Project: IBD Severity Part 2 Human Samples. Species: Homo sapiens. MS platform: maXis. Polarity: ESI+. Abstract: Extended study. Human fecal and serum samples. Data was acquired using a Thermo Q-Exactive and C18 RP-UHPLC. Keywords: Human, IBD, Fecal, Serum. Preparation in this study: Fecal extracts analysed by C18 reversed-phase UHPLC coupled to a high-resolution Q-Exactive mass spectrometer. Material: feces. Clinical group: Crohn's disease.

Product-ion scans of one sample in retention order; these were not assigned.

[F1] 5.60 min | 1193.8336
[373.2750, 2]
[391.2852, 4]
[392.2883, 1]
[408.3123, 2]
[413.2669, 100]
[414.2703, 25]
[415.2735, 4]
[431.2769, 4]
[596.3884, 1]
[605.3969, 2]
[605.8992, 1]
[608.4047, 14]
[608.9069, 12]
[609.4084, 5]
[609.9090, 1]
[614.4019, 6]
[614.9025, 5]
[615.4051, 2]
[800.5349, 17]
[801.0364, 17]
[801.5377, 11]
[802.0402, 4]
[802.5389, 2]
[803.5430, 45]
[804.0397, 1]
[804.5470, 23]
[805.5491, 6]
[806.5519, 1]

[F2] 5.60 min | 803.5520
[337.2544, 2]
[355.2643, 7]
[356.2670, 3]
[357.2781, 4]
[373.2740, 11]
[374.2772, 4]
[391.2847, 5]
[392.2877, 3]
[410.2588, 2]
[410.7580, 1]
[413.2668, 100]
[414.2701, 27]
[415.2751, 5]
[429.2318, 1]
[431.2778, 4]
[432.2810, 1]
[447.2413, 2]
[801.4966, 1]

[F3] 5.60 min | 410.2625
[95.0858, 3]
[145.0998, 2]
[147.1170, 4]
[149.1330, 2]
[159.1185, 4]
[161.1315, 5]
[191.1435, 4]
[195.1392, 2]
[199.1490, 4]
[207.1387, 3]
[213.1674, 2]
[227.1808, 2]
[241.1575, 2]
[247.1703, 5]
[259.1703, 2]
[261.1846, 2]
[319.2420, 8]
[337.2529, 33]
[338.2572, 9]
[339.2620, 2]
[355.2636, 100]
[356.2663, 22]
[357.2750, 8]
[373.2738, 34]
[374.2766, 8]
[392.2469, 9]
[392.7524, 4]
[401.2512, 3]

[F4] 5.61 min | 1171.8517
[355.2640, 6]
[356.2657, 2]
[357.2779, 2]
[373.2744, 25]
[374.2773, 6]
[375.2838, 1]
[391.2846, 100]
[392.2885, 27]
[393.2919, 4]
[781.5613, 22]
[782.5648, 12]
[783.5681, 3]

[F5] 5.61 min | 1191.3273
[408.3109, 3]
[413.2674, 34]
[414.2702, 8]
[415.2764, 1]
[431.2783, 1]
[608.4032, 10]
[608.9053, 8]
[609.4070, 3]
[614.4014, 2]
[614.9042, 2]
[792.5378, 2]
[793.5380, 1]
[798.5818, 1]
[800.5344, 27]
[801.0374, 29]
[801.5368, 15]
[802.0400, 6]
[802.5403, 2]
[803.5430, 100]
[804.0417, 5]
[804.5467, 44]
[805.5504, 11]
[806.5568, 2]
[995.6718, 6]
[996.1749, 6]
[996.6761, 5]
[997.1807, 2]
[997.6816, 1]

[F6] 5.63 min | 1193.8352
[357.2791, 2]
[373.2746, 1]
[391.2867, 3]
[408.3123, 1]
[413.2674, 100]
[414.2708, 25]
[415.2755, 4]
[431.2764, 5]
[432.2783, 1]
[605.3957, 2]
[608.4054, 3]
[608.9119, 2]
[609.4067, 1]
[614.4037, 5]
[614.9025, 5]
[800.5342, 6]
[801.0353, 6]
[801.5338, 4]
[802.0400, 2]
[803.5432, 32]
[804.5472, 17]
[805.5531, 5]
[819.5019, 1]

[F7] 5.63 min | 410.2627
[95.0858, 4]
[133.0997, 4]
[135.1196, 4]
[159.1166, 9]
[161.1328, 4]
[163.1492, 5]
[173.1323, 5]
[175.1484, 4]
[181.1226, 5]
[191.1437, 4]
[199.1463, 5]
[207.1378, 4]
[213.1629, 4]
[247.1696, 8]
[255.2120, 4]
[261.1819, 6]
[275.1992, 4]
[319.2422, 8]
[337.2528, 45]
[338.2572, 11]
[355.2643, 100]
[356.2662, 32]
[357.2784, 18]
[358.2818, 6]
[373.2736, 47]
[374.2786, 7]
[392.2489, 13]
[392.7462, 4]

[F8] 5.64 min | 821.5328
[337.2563, 4]
[355.2683, 6]
[357.2804, 4]
[373.2731, 9]
[391.2845, 2]
[394.9504, 2]
[413.2433, 3]
[427.2052, 2]
[428.2746, 2]
[429.2324, 30]
[430.2343, 6]
[431.2497, 3]
[431.2868, 2]
[432.2547, 2]
[433.2462, 2]
[435.2474, 5]
[447.2422, 100]
[448.2512, 24]
[449.2513, 8]
[465.2535, 34]
[466.2561, 10]
[467.2629, 8]
[599.3698, 2]
[608.3677, 2]
[624.3607, 4]
[624.8750, 3]
[819.5067, 11]
[821.5230, 50]

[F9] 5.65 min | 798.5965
[215.1790, 1]
[337.2563, 1]
[355.2640, 13]
[356.2693, 3]
[357.2804, 8]
[358.2792, 2]
[373.2750, 22]
[374.2759, 5]
[391.2854, 28]
[392.2885, 6]
[401.7592, 1]
[408.3136, 2]
[410.2539, 1]
[410.7608, 2]
[413.2665, 100]
[414.2708, 11]
[429.2288, 2]
[431.2750, 2]
[447.2450, 4]
[465.2504, 1]
[614.3972, 1]

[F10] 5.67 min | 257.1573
[56.9652, 12]
[79.0541, 17]
[81.0714, 10]
[93.0707, 30]
[95.0866, 16]
[105.0704, 15]
[107.0856, 12]
[112.9923, 13]
[119.0856, 10]
[135.1179, 15]
[143.0556, 12]
[144.0640, 9]
[161.1317, 27]
[163.0754, 10]
[169.0956, 11]
[175.1104, 10]
[178.1017, 19]
[187.1069, 33]
[197.1111, 19]
[206.1155, 30]
[207.1198, 10]
[210.1276, 17]
[215.1181, 32]
[219.1394, 9]
[224.1254, 100]
[233.1293, 18]
[235.0993, 12]
[253.1132, 19]

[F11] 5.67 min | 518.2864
[134.1029, 5]
[161.9301, 5]
[163.1501, 5]
[171.1188, 6]
[250.2559, 5]
[275.2115, 5]
[395.2284, 18]
[396.2298, 7]
[413.2357, 30]
[414.2486, 7]
[429.2309, 45]
[430.2363, 16]
[431.2489, 55]
[432.2482, 28]
[433.2861, 7]
[447.2400, 100]
[448.2443, 27]
[449.2578, 73]
[450.2625, 23]
[451.2394, 7]
[465.2537, 51]
[466.2507, 12]
[467.2688, 49]
[468.2655, 11]
[469.2382, 5]
[469.2711, 9]
[495.2548, 6]
[515.3701, 8]

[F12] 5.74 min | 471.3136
[95.0874, 6]
[241.1932, 5]
[445.2333, 8]
[452.2534, 7]
[465.2556, 7]
[469.2964, 7]
[471.3096, 100]
